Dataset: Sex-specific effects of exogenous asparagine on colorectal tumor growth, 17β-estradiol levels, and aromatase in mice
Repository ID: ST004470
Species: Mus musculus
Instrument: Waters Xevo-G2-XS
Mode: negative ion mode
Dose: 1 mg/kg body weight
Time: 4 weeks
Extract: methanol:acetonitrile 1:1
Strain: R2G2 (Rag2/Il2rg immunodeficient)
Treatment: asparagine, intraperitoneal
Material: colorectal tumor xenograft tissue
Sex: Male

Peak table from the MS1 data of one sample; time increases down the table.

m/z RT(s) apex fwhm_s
624.554 33 2.0e3 3
148.050 33 1.7e3 2
720.648 33 1.7e3 3
556.493 33 1.5e3 1
238.060 33 1.2e3 1
634.610 33 9.5e2 2
449.288 34 6.7e3 2
463.304 34 6.4e3 3
329.245 34 6.3e3 3
594.507 34 5.8e3 2
307.262 34 5.6e3 3
696.643 34 5.1e3 3
179.069 34 5.0e3 3
620.595 34 4.6e3 3
439.304 34 3.9e3 3
668.615 34 3.8e3 3
409.404 34 3.7e3 2
640.584 34 2.7e3 2
564.532 34 2.4e3 3
568.489 34 2.1e3 2
1035.755 34 1.7e3 5
272.093 34 1.6e3 3
608.521 34 1.5e3 2
442.323 34 1.4e3 2
510.485 34 1.4e3 2
287.990 34 1.2e3 2
973.803 34 1.2e3 2
154.062 34 6.4e3 4
197.116 34 5.7e3 2
572.478 34 4.1e3 3
310.224 34 3.2e3 1
391.256 34 3.1e3 3
508.469 34 3.0e3 2
554.476 34 2.9e3 2
622.611 34 2.6e3 3
267.231 34 2.5e3 3
725.376 34 2.3e3 2
733.556 34 2.2e3 2
490.253 34 2.2e3 3
731.548 34 2.2e3 2
757.557 34 1.8e3 1
609.507 34 1.8e3 3
395.385 34 1.7e3 2
722.661 34 1.5e3 3
433.211 34 1.4e3 1
1034.745 34 1.4e3 5
393.255 34 1.4e3 1
377.266 34 1.4e3 1
89.023 34 1.3e3 3
407.386 34 1.2e3 1
726.496 34 1.2e3 4
971.782 34 1.0e3 1
972.785 34 1.0e3 4
335.293 34 1.0e3 2
152.034 34 5.8e3 2
323.293 34 5.2e3 3
353.342 34 5.0e3 2
196.023 34 4.3e3 2
373.259 34 4.1e3 2
411.273 34 3.8e3 2
381.371 34 3.8e3 2
155.069 34 2.8e3 2
286.048 34 2.3e3 2
397.257 34 2.2e3 2
324.295 34 2.1e3 2
139.039 34 1.7e3 1
611.530 34 1.6e3 2
319.008 34 1.6e3 2
1008.737 34 1.6e3 4
1036.772 34 1.5e3 4
295.262 34 1.4e3 3
162.052 34 1.3e3 2
125.095 34 1.3e3 2
304.810 34 1.1e3 5
637.028 34 4.4e3 3
227.200 34 3.8e3 5
902.526 34 2.8e3 2
1010.752 34 2.7e3 5
313.270 34 2.5e3 3
1009.745 34 2.4e3 3
1037.771 34 1.8e3 7
340.326 34 1.6e3 3
1036.761 34 1.4e3 4
169.980 34 1.2e3 2
742.532 34 1.1e3 4
983.733 34 8.6e2 2
432.277 35 3.8e3 2
434.293 35 3.6e3 2
151.038 35 3.4e3 2
202.052 35 3.2e3 3
118.029 35 2.0e3 2
904.546 35 2.0e3 2
571.464 35 1.5e3 3
947.774 35 7.9e2 3
878.530 35 6.8e3 3
95.951 35 4.6e3 6
880.543 35 4.6e3 3
681.575 35 3.4e3 3
698.279 35 1.6e3 2
571.471 35 1.6e3 3
